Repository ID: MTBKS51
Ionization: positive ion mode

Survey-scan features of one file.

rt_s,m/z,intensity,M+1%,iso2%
882,512.405,6.3e1,-,-
882,639.261,6.1e1,-,-
882,451.402,4.3e1,-,-
883,256.265,8.5e1,-,-
883,620.589,5.5e1,-,-
883,588.534,5.3e1,-,-
883,535.490,4.3e1,-,-
883,379.300,3.7e1,-,-
883,580.562,6.6e1,-,-
883,507.459,6.5e1,-,-
883,512.501,4.7e1,-,-
883,411.353,4.6e1,-,-
883,409.354,3.5e1,-,-
884,482.457,1.2e2,-,-
884,408.350,7.1e1,-,-
884,456.442,6.6e1,46,-
884,453.409,6.0e1,-,-
884,428.420,5.0e1,-,-
884,540.536,4.7e1,-,-
884,549.507,3.9e1,-,-
884,593.563,3.8e1,-,-
884,511.489,3.7e1,-,-
884,636.632,3.7e1,-,-
884,460.383,3.6e1,-,-
884,284.913,6.5e1,-,-
884,540.432,6.1e1,-,-
884,497.464,5.3e1,-,-
884,474.391,4.7e1,-,-
884,503.424,4.6e1,-,-
884,531.457,4.0e1,-,-
884,596.603,4.0e1,-,-
884,533.487,3.6e1,-,-
885,438.388,1.2e2,-,-
885,482.390,8.3e1,-,-
885,542.442,8.2e1,-,-
885,514.430,6.1e1,-,-
885,102.129,5.7e1,-,-
885,469.450,4.3e1,-,-
885,558.491,4.1e1,-,-
885,425.379,3.7e1,-,-
885,243.887,7.1e1,-,-
885,495.460,6.0e1,-,-
885,584.466,5.9e1,53,-
885,455.428,5.0e1,-,-
885,441.421,4.2e1,-,-
885,523.492,3.9e1,-,-
885,158.968,3.7e1,-,-
885,547.486,3.5e1,-,-
886,482.465,1.1e2,-,-
886,702.521,7.3e1,44,-
886,544.470,5.9e1,-,-
886,426.401,5.8e1,-,-
886,498.485,5.3e1,-,-
886,650.637,3.5e1,-,-
886,556.446,7.1e1,-,-
886,604.561,6.0e1,-,-
886,565.528,5.0e1,-,-
886,412.379,4.3e1,-,-
886,630.576,4.0e1,-,-
886,141.959,3.7e1,-,-
886,100.013,3.6e1,-,-
886,577.526,3.6e1,-,-
887,614.469,1.0e2,-,-
887,491.432,7.0e1,-,-
887,588.524,5.5e1,-,-
887,519.461,5.1e1,-,-
887,554.444,4.8e1,-,-
887,634.603,4.6e1,-,-
887,632.598,4.4e1,-,-
887,596.588,4.2e1,-,-
887,410.350,9.1e1,-,-
887,562.515,7.3e1,-,-
887,488.412,7.3e1,-,-
887,517.440,5.8e1,-,-
887,582.573,5.5e1,-,-
887,572.503,5.4e1,-,-
887,620.598,5.2e1,-,-
887,618.584,5.0e1,-,-
887,615.463,4.4e1,-,-
887,575.507,3.8e1,-,-
887,394.345,3.8e1,-,-
888,522.490,8.6e1,-,-
888,534.487,8.1e1,-,-
888,380.325,4.5e1,-,-
888,465.407,7.5e1,-,-
888,445.321,6.0e1,-,-
888,451.399,5.3e1,-,-
888,484.479,5.1e1,-,-
888,537.500,4.8e1,-,-
888,421.351,4.2e1,-,-
889,608.593,5.8e1,-,-
889,598.504,4.9e1,-,-
889,412.392,4.3e1,-,-
889,539.519,3.7e1,-,-
889,478.431,1.4e2,-,-
889,482.381,5.4e1,-,-
890,574.512,7.6e1,-,-
890,618.572,6.5e1,-,-
890,630.567,4.9e1,-,-
890,543.443,4.8e1,-,-
890,636.615,4.5e1,-,-
890,504.229,4.4e1,-,-
890,454.426,1.5e2,-,-
890,584.479,7.3e1,-,-
890,540.538,6.8e1,-,-
890,498.391,6.6e1,-,-
890,495.467,6.5e1,-,-
890,551.512,5.2e1,-,-
890,512.512,4.8e1,-,-
890,561.514,4.1e1,-,-
891,563.522,5.1e1,-,-
891,463.402,4.6e1,-,-
891,525.512,4.4e1,-,-
891,561.500,4.2e1,-,-
891,600.538,4.2e1,-,-
891,460.380,3.9e1,-,-
891,283.281,1.3e2,-,-
891,530.460,7.8e1,-,-
891,746.547,5.4e1,-,-
891,500.405,4.6e1,-,-
891,414.407,3.8e1,-,-
892,594.573,6.8e1,56,-
892,573.465,5.8e1,-,-
892,174.961,3.8e1,-,-
892,564.533,9.6e1,-,-
892,456.447,9.1e1,-,-
892,453.414,5.9e1,-,-
892,144.984,5.2e1,-,-
892,659.480,4.5e1,-,-
892,437.376,4.1e1,-,-
892,515.423,3.6e1,-,-
892,149.952,3.5e1,-,-
892,435.367,3.5e1,-,-
893,545.464,4.3e1,-,-
893,584.467,8.2e1,-,-
893,639.266,6.3e1,-,-
893,455.423,6.3e1,-,-
893,577.537,4.5e1,-,-
893,672.512,4.3e1,-,-
893,789.489,4.3e1,-,-
893,553.540,4.3e1,-,-
893,644.598,4.2e1,-,-
893,616.445,4.0e1,-,-
894,520.475,1.2e2,-,-
894,481.449,9.6e1,-,-
894,578.551,8.9e1,-,-
894,434.358,4.9e1,-,-
894,567.550,4.8e1,-,-
894,603.543,3.8e1,-,-
894,504.236,3.6e1,-,-
894,660.619,3.6e1,-,-
895,510.483,1.2e2,35,-
895,469.275,6.8e1,-,-
895,658.488,6.6e1,-,-
895,554.548,6.4e1,-,-
895,582.413,6.3e1,-,-
895,484.480,5.9e1,-,-
895,396.338,5.9e1,-,-
895,408.360,5.3e1,-,-
895,421.342,4.4e1,-,-
895,654.600,3.8e1,-,-
895,426.400,6.7e1,-,-
895,149.025,4.4e1,-,-
895,607.586,4.4e1,-,-
895,379.298,4.1e1,-,-
896,530.453,9.8e1,-,-
896,467.430,9.0e1,-,-
896,968.567,5.0e1,-,-
896,597.467,4.5e1,-,-
896,380.319,4.5e1,-,-
896,483.463,6.8e1,-,-
896,582.581,5.9e1,-,-
896,632.596,5.7e1,-,-
896,514.432,5.5e1,-,-
896,537.510,5.0e1,-,-
896,763.473,3.9e1,-,-
897,453.410,7.3e1,-,-
897,471.464,4.2e1,-,-
897,783.439,7.2e1,-,-
897,540.435,6.7e1,-,-
897,575.510,5.8e1,-,-
897,565.540,5.5e1,-,-
897,605.571,4.3e1,-,-
897,158.965,3.8e1,-,-
898,572.462,1.1e2,-,-
898,614.480,1.0e2,-,-
898,544.476,8.3e1,-,-
898,505.441,8.2e1,-,-
898,517.443,6.0e1,-,-
898,497.483,6.0e1,-,-
898,547.490,5.6e1,-,-
898,503.430,5.5e1,-,-
898,485.476,3.9e1,-,-
898,437.372,3.7e1,-,-
898,490.425,1.2e2,-,-
898,493.447,9.6e1,-,-
898,502.429,9.1e1,-,-
898,442.426,6.9e1,-,-
898,642.562,5.9e1,-,-
898,379.304,5.1e1,-,-
